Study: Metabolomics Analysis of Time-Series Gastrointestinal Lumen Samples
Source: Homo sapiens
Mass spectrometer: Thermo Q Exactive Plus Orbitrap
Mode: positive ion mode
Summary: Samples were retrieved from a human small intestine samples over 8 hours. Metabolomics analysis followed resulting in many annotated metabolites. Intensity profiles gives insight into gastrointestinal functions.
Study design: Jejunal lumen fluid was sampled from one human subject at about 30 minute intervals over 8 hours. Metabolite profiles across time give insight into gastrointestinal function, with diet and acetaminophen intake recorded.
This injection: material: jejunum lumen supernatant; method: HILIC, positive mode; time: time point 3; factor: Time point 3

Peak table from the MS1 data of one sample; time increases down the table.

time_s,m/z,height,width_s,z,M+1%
516,382.1708,3.1e5,3,-,-
516,360.1888,2.5e5,3,-,-
517,747.3512,2.4e5,4,1,45
518,328.1488,4.7e5,4,-,-
518,542.2236,3.3e5,4,1,25
518,214.0711,2.6e5,13,-,-
518,105.0450,2.3e5,26,-,-
518,306.1668,1.3e6,4,1,13
518,466.2285,6.7e5,4,1,19
519,75.1000,1.2e6,2,-,-
519,116.1073,1.2e6,23,-,-
519,323.1334,7.2e5,3,1,17
519,214.1058,4.8e5,11,-,-
519,301.1515,4.7e5,3,-,-
519,334.1617,3.8e5,3,-,-
519,667.3401,2.6e5,2,-,-
519,188.0357,1.6e6,2,-,-
519,375.1884,1.2e6,4,1,18
519,397.1705,4.9e5,3,1,17
519,606.2569,4.5e5,2,-,-
519,244.1300,3.7e5,4,-,-
519,74.0943,2.6e5,4,-,-
519,645.3582,2.4e5,2,1,37
520,118.0654,2.3e6,10,-,-
520,75.1000,1.3e6,11,-,-
520,459.2559,4.1e5,9,1,11
520,287.1183,3.8e5,2,-,-
520,173.0925,3.5e5,5,-,-
520,64.5260,1.7e6,2,-,-
520,72.0810,1.5e6,19,-,-
521,124.9996,1.2e6,2,-,-
521,77.0388,1.6e6,25,-,-
521,665.7480,1.0e6,4,-,-
521,98.9841,9.8e5,2,-,-
521,284.1076,7.2e5,6,-,-
521,86.0963,5.0e5,2,-,-
521,537.6977,4.3e5,3,-,-
522,214.0344,6.8e5,8,-,-
522,98.9846,1.8e6,2,-,-
522,256.9700,1.2e6,3,-,-
522,259.2597,1.2e6,3,-,-
522,64.7781,8.4e5,4,-,-
522,71.0734,4.8e5,3,-,-
522,128.8010,1.6e6,3,-,-
522,64.7770,1.2e6,3,-,-
522,128.8040,9.0e5,4,-,-
522,86.0967,8.7e5,3,-,-
522,166.0633,3.1e5,4,-,-
522,515.0029,2.7e5,4,-,-
523,135.0816,1.8e6,5,-,-
523,71.0724,2.4e5,3,-,-
523,84.0446,1.1e6,6,-,-
523,122.0967,9.9e5,15,-,-
523,316.1639,6.6e5,6,-,-
523,553.1701,5.1e5,4,-,-
524,151.1020,5.5e5,6,-,-
524,134.0753,4.5e5,2,-,-
525,88.0759,2.4e6,5,-,-
525,203.1032,1.3e6,5,-,-
525,214.1492,6.5e5,5,-,-
525,591.3519,6.4e5,7,-,-
525,487.3253,2.7e5,6,-,-
525,221.0192,2.3e5,4,-,-
525,714.1944,2.3e5,2,-,-
525,131.0536,2.3e5,5,-,-
525,111.0920,2.6e6,2,-,-
525,359.1935,1.0e6,4,-,-
525,95.0494,5.7e5,78,-,-
525,117.1389,4.7e5,5,-,-
525,119.0688,2.6e5,3,-,-
525,89.0760,2.5e5,3,-,-
525,446.2256,8.0e5,4,1,23
525,638.2797,3.7e5,3,-,-
525,347.1933,2.9e5,2,-,-
525,725.3101,2.7e5,3,-,-
526,296.1248,8.1e5,3,-,-
526,174.0903,5.4e5,4,-,-
526,405.1989,2.5e5,2,-,-
526,139.1234,2.3e6,36,1,11
526,169.0588,1.2e6,4,-,-
526,296.0669,8.1e5,7,-,-
526,381.1755,5.4e5,4,-,-
526,135.1019,4.6e5,19,-,-
526,425.2517,4.5e5,3,-,-
526,409.1729,4.0e5,3,-,-
526,318.1069,3.0e5,2,-,-
526,214.1093,2.7e5,8,-,-
526,198.1244,2.4e5,6,-,-
526,282.0976,2.4e5,4,-,-
527,88.0759,2.7e6,5,-,-
527,111.0919,2.6e6,5,-,-
527,230.1144,4.8e5,4,-,-
527,418.2310,4.7e5,2,-,-
527,468.2078,4.2e5,3,-,-
527,501.2332,3.7e5,2,-,-
527,509.1995,3.3e5,3,-,-
527,744.3684,2.6e5,2,1,36
527,60.0447,7.8e5,92,-,-
527,63.0635,5.4e5,3,-,-
527,440.2126,3.8e5,3,-,-
